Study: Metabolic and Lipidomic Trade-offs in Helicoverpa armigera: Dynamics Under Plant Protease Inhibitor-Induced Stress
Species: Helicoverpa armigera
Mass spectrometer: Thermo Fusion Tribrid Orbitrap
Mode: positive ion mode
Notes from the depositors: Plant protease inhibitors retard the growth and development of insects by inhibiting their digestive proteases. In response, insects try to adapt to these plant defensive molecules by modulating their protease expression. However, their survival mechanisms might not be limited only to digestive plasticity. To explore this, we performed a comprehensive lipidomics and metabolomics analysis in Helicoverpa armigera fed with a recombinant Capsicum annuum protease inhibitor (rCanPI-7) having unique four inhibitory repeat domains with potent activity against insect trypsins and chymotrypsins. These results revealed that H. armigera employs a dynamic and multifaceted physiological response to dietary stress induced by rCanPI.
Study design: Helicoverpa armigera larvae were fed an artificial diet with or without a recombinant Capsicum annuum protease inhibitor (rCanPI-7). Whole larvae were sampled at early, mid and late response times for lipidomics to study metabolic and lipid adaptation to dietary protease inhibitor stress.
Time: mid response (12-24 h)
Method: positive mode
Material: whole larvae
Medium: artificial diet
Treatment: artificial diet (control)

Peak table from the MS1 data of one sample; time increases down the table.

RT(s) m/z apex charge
745 293.247 3.4e6 1
745 565.567 2.4e6 1
745 604.567 2.3e6 1
745 788.633 2.3e6 -
745 592.530 2.3e6 1
745 592.567 2.2e6 1
745 657.507 1.8e6 1
746 1186.019 4.6e6 1
746 678.567 4.1e6 1
746 586.541 3.9e6 1
746 574.556 3.1e6 1
746 580.567 2.7e6 1
746 551.504 2.3e6 1
746 688.609 1.7e6 1
748 596.598 6.7e7 1
750 612.557 3.0e7 1
750 617.512 7.0e6 1
750 732.591 4.4e6 1
750 313.274 1.4e6 1
752 756.591 3.8e7 1
752 800.617 1.6e7 1
752 770.606 3.2e6 1
752 339.289 2.9e6 1
752 778.573 2.4e6 1
752 577.519 1.8e6 1
752 621.546 1.8e6 1
752 595.530 1.3e6 1
754 638.572 7.8e7 1
754 622.614 9.8e6 1
754 643.527 8.8e6 1
754 928.761 8.2e6 1
754 777.650 3.0e6 1
754 603.535 2.5e6 1
754 782.667 2.0e6 1
755 664.588 3.6e6 1
755 789.645 1.4e6 -
757 758.607 2.0e7 1
757 747.639 2.4e6 1
757 612.593 2.2e6 1
759 628.551 3.4e6 1
759 618.582 3.2e6 1
759 790.649 1.9e6 -
759 780.589 1.3e6 1
761 624.593 1.5e6 1
763 788.617 2.3e8 1
763 762.601 1.5e7 1
763 935.732 4.3e6 1
763 576.572 1.7e6 1
763 594.546 1.4e6 1
764 801.648 6.4e6 1
764 594.582 5.5e6 1
764 788.583 1.6e6 1
768 810.599 1.3e7 1
768 772.622 1.1e7 1
768 878.587 1.6e6 1
768 771.638 1.6e6 -
770 759.638 4.7e7 1
770 781.621 3.8e6 1
770 654.567 2.2e6 1
772 840.648 4.7e6 1
773 696.593 2.7e6 1
775 638.608 1.9e6 1
775 759.612 1.8e6 -
775 680.583 1.4e6 1
777 614.572 1.4e7 1
777 930.776 1.0e7 1
777 579.535 7.7e6 1
777 619.528 7.3e6 1
779 814.632 3.5e7 1
779 640.588 9.8e6 1
779 906.776 7.3e6 1
781 932.791 1.8e7 1
781 904.761 6.1e6 1
781 911.731 3.5e6 1
781 645.543 2.6e6 1
783 937.747 7.2e6 1
783 913.769 3.5e6 -
783 760.622 2.0e6 1
783 909.716 1.9e6 1
783 784.622 1.3e6 1
785 666.603 4.9e6 1
785 836.615 1.6e6 -
786 624.629 2.9e7 1
786 762.657 2.3e6 1
786 640.624 1.4e6 1
786 671.559 1.2e6 1
794 915.705 5.7e6 1
794 656.583 5.5e6 1
796 647.460 2.7e8 1
796 910.750 1.9e7 1
796 773.654 5.9e6 1
796 802.633 5.6e6 1
796 803.664 4.4e6 1
796 884.735 3.0e6 1
796 682.599 2.1e6 1
796 798.638 2.1e6 1
796 698.609 1.7e6 1
796 858.719 1.3e6 -
798 908.792 5.9e6 1
798 913.746 3.0e6 1
800 934.807 7.2e6 1
800 785.654 5.8e6 1
800 939.761 4.3e6 1
800 647.435 2.5e6 1
800 894.725 1.3e6 1
802 814.671 3.3e7 1
802 872.734 2.3e6 1
804 642.604 7.8e6 1
804 607.566 3.7e6 1
804 647.557 3.6e6 1
804 834.719 1.8e6 1
806 860.734 1.3e7 1
806 865.690 2.3e6 1
809 912.766 1.6e8 1
809 917.720 2.8e7 1
811 886.750 2.2e7 1
811 939.778 5.2e6 1
811 891.706 3.6e6 1
811 933.695 1.9e6 1
815 684.614 3.3e6 1
815 699.596 1.8e6 1
817 874.750 6.0e6 1
817 900.766 1.5e6 1
822 862.750 1.3e7 1
822 816.648 7.6e6 1
822 787.670 3.2e6 1
822 836.734 3.0e6 1
822 867.706 2.3e6 1
824 782.645 1.2e6 1
824 884.736 1.2e6 1
828 914.781 2.2e8 1
828 888.766 1.4e8 1
828 893.721 1.2e7 1
828 941.792 5.2e6 1
829 919.735 2.1e7 1
829 935.711 1.2e6 -
831 812.655 6.6e7 1
831 795.629 4.9e6 1
831 892.739 3.7e6 1
831 839.667 1.5e6 1
833 876.766 5.4e6 1
833 817.611 2.8e6 1
837 902.781 4.0e6 1
837 800.653 2.2e6 1
837 712.645 1.6e6 1
837 838.750 1.6e6 1
839 764.677 2.5e6 1
840 816.708 1.9e7 1
840 921.751 1.3e7 1
840 842.664 4.0e6 1
840 790.692 3.9e6 1
840 821.663 1.4e6 1
840 772.649 1.2e6 1
842 916.796 1.6e8 1
842 890.782 1.4e8 1
842 864.766 1.7e7 1
842 895.736 1.1e7 1
842 943.810 3.8e6 1
842 854.724 1.4e6 1
842 860.735 1.3e6 1
844 842.724 2.1e7 1
846 868.739 2.8e7 1
846 942.813 2.5e6 -
847 894.755 9.5e7 1
849 899.710 4.9e6 1
849 778.693 2.8e6 1
849 878.782 2.2e6 1
849 873.695 1.3e6 1
851 830.724 1.4e7 1
853 882.756 1.3e7 1
853 804.708 4.9e6 1
853 904.797 4.2e6 1
855 892.797 5.5e7 1
855 856.739 3.7e7 1
855 866.781 8.3e6 1
855 923.766 3.7e6 1
855 766.692 3.3e6 1
855 898.754 2.5e6 -
855 861.695 1.8e6 1
855 740.677 1.7e6 1
855 823.679 1.5e6 -
856 918.811 5.4e7 1
856 818.724 3.7e7 1
856 792.708 2.7e7 1
856 847.749 8.4e6 1
856 849.694 5.8e6 1
858 844.739 2.4e8 1
858 876.714 1.3e6 -
862 896.822 5.0e6 1
862 599.503 3.1e6 1
862 896.689 1.2e6 -
863 896.771 1.0e9 1
863 870.755 1.4e8 1
863 875.711 1.8e6 -
863 224.441 1.4e6 -
863 224.195 1.3e6 -
865 901.725 1.2e7 1
865 896.719 8.6e6 1
865 923.782 7.6e6 1
865 896.730 5.9e6 1
865 944.828 4.7e6 1
865 897.720 4.2e6 -
865 224.191 2.5e6 2
865 880.718 2.2e6 1
865 906.813 1.9e6 1
865 780.708 1.8e6 1
865 879.744 1.6e6 1
865 958.786 1.3e6 1
867 806.724 8.2e6 1
868 884.771 3.2e7 1
868 922.786 1.3e6 -
870 700.628 1.3e8 1
870 858.755 1.2e8 1
870 832.739 2.9e7 1
870 683.601 1.2e7 1
870 705.583 3.1e6 -
870 863.710 1.9e6 1
870 910.786 1.7e6 1
870 768.708 1.6e6 -
872 846.755 1.5e8 1
872 820.739 6.8e7 1
872 794.724 1.0e7 1
872 921.831 6.3e6 1
872 849.765 5.8e6 -
872 851.710 1.7e6 -
874 694.671 1.9e6 1
875 898.786 1.1e9 1
875 872.771 9.7e8 1
875 601.520 3.1e6 -
875 926.798 2.8e6 -
875 575.504 2.6e6 1
875 899.831 2.4e6 -
875 946.844 2.2e6 1
875 224.695 2.0e6 2
875 218.191 1.9e6 -
875 224.698 1.4e6 -
875 881.762 1.2e6 -
877 898.733 5.7e6 1
877 898.829 4.0e6 1
877 924.802 3.7e6 -
877 873.723 2.4e6 -
877 872.707 1.7e6 -
877 898.704 1.4e6 -
877 218.195 1.3e6 -
884 860.771 6.3e7 1
884 886.786 4.8e7 1
884 834.755 2.2e7 1
884 903.741 6.2e6 1
884 877.726 5.8e6 1
884 925.798 4.8e6 -
884 808.740 3.0e6 1
885 912.801 4.7e6 1
889 822.755 2.9e7 1
892 874.786 9.5e8 1
892 900.801 6.3e8 1
892 848.770 1.3e8 1
892 875.738 3.5e6 -
892 722.702 3.4e6 1
892 796.739 2.0e6 1
892 218.695 2.0e6 2
896 926.818 1.4e7 1
896 900.748 3.2e6 1
896 900.854 2.9e6 1
896 900.734 1.2e6 -
899 879.741 6.0e6 1
899 905.756 3.9e6 1
901 888.802 4.5e7 1
901 862.787 3.3e7 1
901 914.817 1.3e7 1
901 836.771 9.2e6 1
901 810.755 1.2e6 1
904 876.852 2.8e6 -
904 577.519 2.3e6 1
906 876.801 5.0e8 1
906 850.786 1.0e8 1
906 824.771 6.5e6 1
906 902.867 1.7e6 -
908 902.817 3.0e8 1
911 928.833 3.7e7 1
911 750.734 4.5e6 1
914 877.754 1.9e6 -
914 902.764 1.9e6 1
916 890.818 2.7e7 1
916 916.833 1.7e7 1
916 864.803 1.4e7 1
916 881.757 5.2e6 1
916 907.772 3.8e6 1
916 954.849 2.4e6 1
916 838.786 1.8e6 1
916 1002.906 1.5e6 1
916 855.742 1.2e6 -
918 942.849 2.6e6 1
923 904.832 1.6e8 1
923 878.816 1.5e8 1
928 930.848 6.3e7 1
928 956.864 2.8e7 1
928 778.765 4.6e6 1
928 853.806 3.9e6 1
928 883.773 3.2e6 1
928 935.804 1.6e6 -
930 909.788 4.0e6 1
930 982.881 1.6e6 1
932 892.833 1.0e7 1
936 918.849 1.6e7 1
936 970.880 1.0e7 1
936 944.864 6.7e6 1
936 870.696 1.6e6 1
939 906.848 4.9e7 1
941 932.864 6.8e7 1
941 911.804 2.2e6 1
943 958.880 4.5e7 1
945 984.896 2.0e7 1
945 937.820 3.2e6 1
945 963.835 2.6e6 1
947 806.797 4.5e6 1
947 989.851 1.2e6 1
950 972.896 1.4e7 1
950 920.865 6.0e6 1
952 946.880 1.2e7 1
952 998.912 1.8e6 1
952 977.851 1.2e6 1
958 934.880 2.8e7 1
959 960.896 4.2e7 1
959 986.911 2.7e7 1
959 939.835 2.2e6 1
961 965.851 4.1e6 1
961 1012.927 2.6e6 1
963 991.866 2.4e6 1
965 834.828 4.5e6 1
967 948.896 6.5e6 1
969 974.911 6.6e6 1
969 1000.927 2.1e6 1
978 962.911 2.2e7 1
978 988.926 1.3e7 1
978 1014.943 3.7e6 1
978 967.866 3.5e6 1
978 993.882 2.0e6 1
987 976.927 2.5e6 1
987 862.859 1.8e6 1
987 1002.943 1.3e6 1
998 990.943 2.4e6 1
1000 1016.959 1.7e6 1
